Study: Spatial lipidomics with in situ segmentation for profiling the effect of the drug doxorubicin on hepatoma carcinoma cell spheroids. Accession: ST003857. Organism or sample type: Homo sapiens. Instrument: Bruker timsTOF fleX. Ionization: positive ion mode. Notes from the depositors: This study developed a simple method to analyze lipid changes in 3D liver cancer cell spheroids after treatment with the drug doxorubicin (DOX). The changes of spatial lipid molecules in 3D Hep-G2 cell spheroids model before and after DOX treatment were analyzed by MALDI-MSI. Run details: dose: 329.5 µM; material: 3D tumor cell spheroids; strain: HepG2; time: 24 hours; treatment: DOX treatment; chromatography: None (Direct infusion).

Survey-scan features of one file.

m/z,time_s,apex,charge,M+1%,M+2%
406.938,3,3.9e3,-,-,-
365.013,4,6.6e3,-,-,-
250.915,4,5.8e3,-,-,-
497.982,4,5.7e3,1,36,-
569.911,4,4.1e3,-,-,-
570.918,4,1.5e4,1,28,-
357.973,4,1.0e4,-,-,-
587.921,4,9.4e3,1,29,-
723.934,4,5.1e3,1,35,-
777.853,4,4.0e3,1,60,-
433.233,5,7.0e3,-,-,-
274.270,5,6.8e3,1,17,-
247.085,5,5.0e3,-,-,-
357.973,5,8.4e3,1,22,66
570.918,5,8.0e3,-,-,-
587.921,5,5.1e3,-,-,-
497.982,5,4.6e3,1,38,-
250.916,5,3.9e3,-,-,-
274.271,6,4.1e3,-,-,-
359.972,6,5.1e3,-,-,-
274.270,6,4.2e3,-,-,-
433.233,7,5.5e3,1,34,-
570.918,7,1.1e4,-,-,-
587.921,7,6.9e3,-,-,-
497.982,7,5.3e3,1,42,-
379.978,7,3.8e3,-,-,-
274.270,7,3.7e3,-,-,-
357.973,7,6.5e3,1,29,103
375.983,7,3.8e3,-,-,-
274.270,8,3.8e3,-,-,-
357.973,8,6.6e3,-,-,-
570.918,8,9.1e3,1,33,10
433.233,9,7.9e3,1,38,-
250.916,9,7.4e3,-,-,-
587.921,9,1.5e4,1,27,8
357.973,9,1.1e4,1,29,85
497.982,9,8.3e3,1,35,11
723.934,9,7.7e3,1,34,12
569.911,9,7.1e3,-,-,-
777.853,9,6.9e3,1,63,22
375.983,9,6.8e3,1,24,12
719.940,9,5.0e3,1,46,26
776.847,9,4.7e3,-,-,-
247.085,9,4.6e3,1,18,-
379.978,9,4.5e3,-,-,-
722.928,9,4.4e3,-,-,-
360.960,9,4.3e3,-,-,-
245.041,9,3.8e3,-,-,-
250.915,10,4.9e3,-,-,-
357.973,10,1.4e4,1,27,62
375.983,10,6.8e3,1,28,-
587.921,10,1.3e4,1,30,8
723.934,10,9.8e3,1,35,14
777.853,10,8.0e3,1,33,20
497.982,10,6.4e3,1,37,-
722.929,10,6.3e3,-,-,-
569.911,10,5.9e3,-,-,-
719.940,10,5.1e3,1,55,40
776.847,10,5.0e3,-,-,-
247.085,10,4.9e3,1,11,-
379.978,10,4.1e3,-,-,-
360.960,10,3.9e3,-,-,-
274.270,10,4.3e3,1,23,-
274.270,11,5.0e3,-,-,-
383.949,11,4.2e3,-,-,-
357.973,11,1.3e4,1,24,62
570.918,11,1.2e4,1,31,13
375.983,11,7.8e3,1,26,8
587.921,11,7.7e3,1,24,11
497.982,11,7.2e3,1,35,12
247.085,11,7.0e3,1,13,-
723.935,11,5.8e3,1,33,-
203.059,11,4.5e3,1,15,-
379.978,11,4.4e3,-,-,-
719.940,11,4.2e3,1,48,32
360.960,11,3.8e3,-,-,-
250.916,11,4.2e3,-,-,-
245.041,11,4.3e3,-,-,-
357.973,12,5.6e3,-,-,-
570.918,12,6.8e3,1,30,-
587.921,12,3.8e3,-,-,-
433.233,12,9.2e3,1,29,-
245.041,12,4.5e3,-,-,-
274.270,12,5.4e3,-,-,-
433.233,12,6.4e3,-,-,-
245.041,12,3.9e3,-,-,-
344.965,13,2.0e4,1,19,-
357.973,13,6.0e3,1,26,60
375.983,13,4.1e3,-,-,-
362.973,13,2.1e4,1,19,9
570.918,13,4.8e3,-,-,-
433.233,13,6.7e3,1,35,-
245.041,13,3.9e3,-,-,-
274.039,14,7.2e3,-,-,-
570.918,14,7.5e3,1,28,12
587.921,14,4.4e3,1,29,15
383.949,14,3.8e3,-,-,-
357.973,14,1.1e4,1,26,56
375.983,14,6.7e3,1,26,-
247.085,14,6.2e3,1,17,-
497.982,14,4.9e3,-,-,-
274.039,15,6.4e3,-,-,-
433.233,15,6.4e3,1,35,13
274.270,15,6.3e3,1,19,-
250.915,16,6.0e3,-,-,-
433.233,16,6.0e3,-,-,-
357.972,16,5.9e3,-,-,-
274.270,16,4.9e3,-,-,-
359.972,16,4.0e3,-,-,-
375.984,16,4.0e3,-,-,-
570.918,16,4.1e3,-,-,-
344.965,17,2.2e4,-,-,-
570.918,17,5.9e3,-,-,-
357.973,17,5.3e3,-,-,-
359.972,17,4.4e3,-,-,-
274.270,17,4.2e3,-,-,-
497.982,17,3.9e3,-,-,-
587.921,17,3.7e3,-,-,-
344.965,18,1.9e4,-,-,-
357.973,18,5.7e3,-,-,-
433.233,18,5.4e3,-,-,-
375.983,18,4.1e3,-,-,-
433.233,18,6.4e3,-,-,-
274.270,18,5.4e3,-,-,-
245.041,18,4.0e3,-,-,-
357.973,18,7.2e3,-,-,-
375.983,19,4.7e3,1,27,-
250.916,19,4.2e3,-,-,-
359.972,19,5.9e3,-,-,-
723.934,19,4.1e3,1,27,-
365.013,19,5.2e3,1,15,-
570.918,19,7.1e3,1,29,-
250.916,19,6.1e3,-,-,-
570.918,20,1.3e4,1,33,-
357.973,20,8.7e3,-,-,-
587.921,20,7.6e3,1,29,-
359.972,20,6.1e3,-,-,-
723.935,20,5.0e3,1,30,-
383.949,20,4.6e3,-,-,-
719.940,20,4.1e3,1,39,-
777.853,20,4.0e3,1,50,23
365.013,20,6.7e3,1,12,-
347.003,20,4.0e3,1,19,-
250.915,20,5.1e3,-,-,-
433.233,21,1.7e4,-,-,-
247.085,21,5.9e3,1,14,-
421.233,21,4.9e3,1,38,-
203.059,21,4.6e3,1,15,-
570.918,21,1.3e4,1,28,-
357.973,21,1.3e4,1,25,60
587.921,21,8.0e3,1,28,-
375.983,21,7.4e3,1,28,-
497.982,21,5.6e3,1,36,-
719.939,21,5.0e3,1,48,21
723.935,21,4.9e3,-,-,-
379.977,21,3.7e3,-,-,-
434.236,21,5.4e3,-,-,-
383.949,21,4.6e3,1,37,8
250.916,22,3.7e3,-,-,-
357.973,22,9.3e3,1,27,68
375.983,22,5.5e3,-,-,-
723.935,22,4.6e3,1,38,14
570.918,22,1.4e4,1,31,-
587.921,22,8.2e3,1,30,10
497.982,22,6.1e3,1,49,15
379.978,22,3.7e3,-,-,-
433.233,22,1.7e4,1,33,-
274.270,22,6.7e3,1,20,-
421.233,22,4.5e3,1,38,-
245.041,22,4.4e3,-,-,-
250.916,23,4.3e3,-,-,-
570.918,23,1.2e4,1,29,11
587.921,23,7.5e3,-,-,-
363.976,23,5.6e3,-,-,-
723.934,23,5.1e3,-,-,-
497.982,23,4.9e3,-,-,-
247.085,23,4.4e3,-,-,-
433.233,23,9.0e3,1,29,10
357.973,23,9.5e3,1,28,-
375.983,23,5.6e3,-,-,-
247.085,23,4.5e3,-,-,-
365.013,24,5.3e3,1,13,-
570.918,24,1.3e4,1,27,-
587.921,24,8.4e3,1,25,10
359.972,24,6.4e3,1,38,-
497.982,24,5.4e3,1,36,-
723.934,24,5.2e3,1,28,-
777.853,24,4.3e3,1,66,-
570.918,25,7.8e3,-,-,-
587.921,25,4.3e3,-,-,-
375.983,25,4.3e3,1,27,-
497.982,25,3.8e3,-,-,-
274.270,25,5.0e3,-,-,-
357.973,25,7.4e3,-,-,-
274.270,25,7.2e3,1,18,-
433.233,25,6.6e3,1,32,-
375.983,25,4.4e3,-,-,-
359.972,25,4.1e3,-,-,-
247.084,25,4.0e3,-,-,-
274.270,25,5.8e3,1,17,-
433.233,25,5.7e3,-,-,-
365.013,26,6.4e3,-,-,-
347.002,26,3.9e3,1,17,-
357.973,26,6.3e3,-,-,-
250.916,26,4.4e3,-,-,-
362.973,26,2.1e4,1,16,-
365.013,27,1.8e4,1,14,-
347.003,27,1.1e4,-,-,-
210.988,27,6.6e3,-,-,-
192.978,27,6.0e3,-,-,-
364.005,27,6.0e3,-,-,-
345.995,27,4.7e3,-,-,-
321.024,27,4.3e3,-,-,-
386.995,27,4.0e3,-,-,-
501.027,27,3.7e3,-,-,-
381.813,27,1.9e4,-,-,-
495.708,27,1.0e4,-,-,-
357.973,27,8.5e3,1,26,65
247.085,27,5.9e3,1,18,-
375.983,27,5.2e3,1,27,14
497.982,27,4.5e3,-,-,-
250.916,27,4.2e3,-,-,-
365.013,27,4.4e3,-,-,-
570.918,27,1.1e4,1,30,-
587.920,27,6.0e3,-,-,-
383.949,27,4.6e3,-,-,-
365.013,27,2.0e4,1,14,-
347.003,27,1.3e4,1,26,-
364.005,27,8.6e3,-,-,-
210.988,27,6.8e3,-,-,-
192.977,27,6.5e3,-,-,-
345.995,27,6.4e3,-,-,-
501.028,27,5.8e3,-,-,-
321.024,27,4.9e3,-,-,-
383.023,27,4.5e3,-,-,-
198.994,27,4.2e3,-,-,-
386.994,27,4.2e3,-,-,-
587.921,28,8.0e3,-,-,-
570.918,28,1.1e4,-,-,-
363.976,28,5.9e3,-,-,-
723.935,28,4.8e3,1,32,12
777.853,28,3.9e3,1,56,24
365.013,28,1.6e4,1,14,-
347.003,28,1.1e4,-,-,-
210.988,28,6.6e3,-,-,-
192.977,28,5.8e3,-,-,-
364.005,28,5.1e3,-,-,-
250.916,28,5.2e3,-,-,-
723.934,28,4.2e3,-,-,-
250.916,29,4.5e3,-,-,-
380.820,29,4.0e3,-,-,-
365.013,29,9.0e3,1,18,-
347.003,29,5.1e3,1,29,-
362.973,29,2.2e4,-,-,-
433.233,29,4.3e3,-,-,-
246.806,30,4.8e3,-,-,-
274.270,30,4.2e3,-,-,-
365.013,30,4.2e3,1,20,-
570.918,30,1.4e4,1,27,9
587.921,30,7.9e3,1,29,-
723.935,30,5.0e3,1,39,-
777.853,30,3.8e3,1,60,29
250.916,30,6.2e3,-,-,-
267.918,30,4.2e3,-,-,-
433.233,30,7.9e3,1,35,9
274.270,30,6.8e3,1,18,-
570.918,31,1.9e4,1,27,8
357.973,31,1.4e4,1,26,74
587.921,31,1.1e4,1,28,-
345.968,31,9.6e3,1,20,-
375.983,31,8.1e3,1,27,-
723.934,31,6.7e3,1,31,-
777.854,31,5.5e3,1,57,21
719.941,31,5.0e3,1,50,35
569.911,31,4.9e3,-,-,-
379.978,31,4.9e3,-,-,-
247.085,31,4.6e3,1,20,-
722.928,31,4.3e3,-,-,-
360.960,31,4.1e3,-,-,-
365.013,31,1.4e4,1,15,-
347.002,31,9.2e3,-,-,-
364.005,31,5.8e3,-,-,-
210.988,31,5.1e3,-,-,-
192.977,31,4.2e3,-,-,-
345.995,31,4.2e3,-,-,-
357.973,31,1.3e4,-,-,-
497.982,31,8.5e3,1,38,-
379.978,31,5.6e3,-,-,-
723.935,31,5.3e3,-,-,-
360.960,31,4.2e3,-,-,-
719.939,31,3.9e3,1,46,-
365.013,32,3.8e3,-,-,-
497.982,32,7.5e3,1,40,11
433.233,32,7.1e3,1,31,-
247.085,32,5.6e3,1,15,-
379.978,32,5.3e3,-,-,-
723.934,32,4.4e3,-,-,-
245.041,32,4.1e3,-,-,-
360.959,32,3.8e3,-,-,-
570.918,32,1.8e4,1,27,9
357.973,32,1.6e4,1,28,58
587.921,32,1.1e4,1,30,8
375.983,32,1.0e4,1,25,9
719.939,32,5.5e3,1,48,-
569.911,32,4.8e3,-,-,-
342.969,32,4.0e3,-,-,-
777.853,32,3.9e3,1,66,-
383.949,32,3.8e3,-,-,-
250.916,32,4.9e3,-,-,-
570.918,33,1.7e4,1,31,-
357.973,33,1.2e4,-,-,-
587.921,33,1.0e4,1,31,-
359.972,33,9.5e3,1,34,-
497.982,33,8.1e3,1,40,-
375.983,33,6.4e3,-,-,-
247.085,33,5.3e3,-,-,-
379.977,33,4.9e3,-,-,-
569.911,33,4.4e3,-,-,-
360.960,33,4.2e3,-,-,-
357.973,33,8.6e3,-,-,-
359.972,33,5.2e3,-,-,-
375.983,33,4.6e3,-,-,-
247.085,33,4.5e3,-,-,-
433.233,33,8.9e3,1,40,-
274.270,33,7.2e3,1,20,-
570.918,33,7.7e3,-,-,-
357.973,34,8.4e3,1,29,55
570.918,34,6.0e3,1,27,-
375.983,34,4.2e3,-,-,-
497.982,34,4.0e3,1,41,-
274.039,34,7.1e3,-,-,-
357.973,35,5.6e3,-,-,-
383.949,35,4.7e3,1,40,10
375.983,35,4.1e3,-,-,-
245.041,35,4.2e3,-,-,-
433.233,35,6.0e3,-,-,-
274.270,35,4.4e3,-,-,-
357.973,36,7.4e3,-,-,-
274.039,36,5.4e3,-,-,-
375.983,36,4.7e3,-,-,-
274.270,37,6.1e3,1,17,-
250.916,37,5.6e3,-,-,-
570.918,37,1.8e4,1,29,9
587.921,37,1.1e4,1,28,9
359.972,37,8.2e3,1,37,-
723.935,37,6.2e3,1,35,-
497.982,37,6.2e3,1,40,-
777.853,37,5.1e3,1,55,20
569.911,37,4.8e3,-,-,-
379.978,37,4.6e3,-,-,-
719.940,37,4.1e3,1,38,26
722.928,37,3.7e3,-,-,-
365.013,37,5.0e3,1,15,-
383.949,37,4.4e3,-,-,-
433.233,38,1.0e4,1,33,-
777.853,38,4.3e3,1,67,23
570.918,38,1.3e4,1,24,-
357.973,38,1.1e4,1,27,63
587.921,38,7.6e3,1,26,-
375.983,38,7.2e3,1,29,9
497.982,38,6.0e3,1,34,13
723.934,38,5.3e3,-,-,-
247.085,38,4.3e3,1,18,-
719.939,38,4.2e3,1,47,-
723.934,39,4.0e3,-,-,-
570.918,39,9.5e3,1,23,-
587.921,39,5.8e3,-,-,-
274.039,39,5.0e3,-,-,-
359.972,39,4.6e3,-,-,-
357.973,39,1.1e4,1,25,60
375.983,39,6.9e3,-,-,-
247.085,39,4.3e3,-,-,-
274.270,39,4.1e3,-,-,-
570.918,39,9.6e3,-,-,-
587.921,39,5.2e3,-,-,-
497.982,39,5.2e3,1,40,-
570.918,40,1.6e4,1,28,9
587.921,40,1.0e4,1,25,-
357.973,40,8.7e3,1,26,66
375.983,40,5.2e3,-,-,-
274.270,40,5.1e3,-,-,-
777.853,40,5.0e3,-,-,-
497.982,40,4.8e3,-,-,-
247.085,40,4.2e3,-,-,-
719.940,40,4.2e3,-,-,-
357.973,41,7.1e3,-,-,-
375.983,41,4.5e3,-,-,-
587.921,41,7.3e3,-,-,-
497.982,41,4.5e3,1,39,-
274.270,41,3.8e3,-,-,-
250.916,41,3.8e3,-,-,-
570.918,42,1.9e4,1,27,9
357.973,42,1.3e4,1,25,68
587.921,42,1.2e4,1,30,9
375.983,42,8.1e3,1,30,12
497.982,42,7.8e3,1,46,14
723.934,42,7.2e3,1,33,11
719.940,42,6.1e3,1,47,28
777.854,42,5.3e3,1,59,21
569.911,42,4.9e3,-,-,-
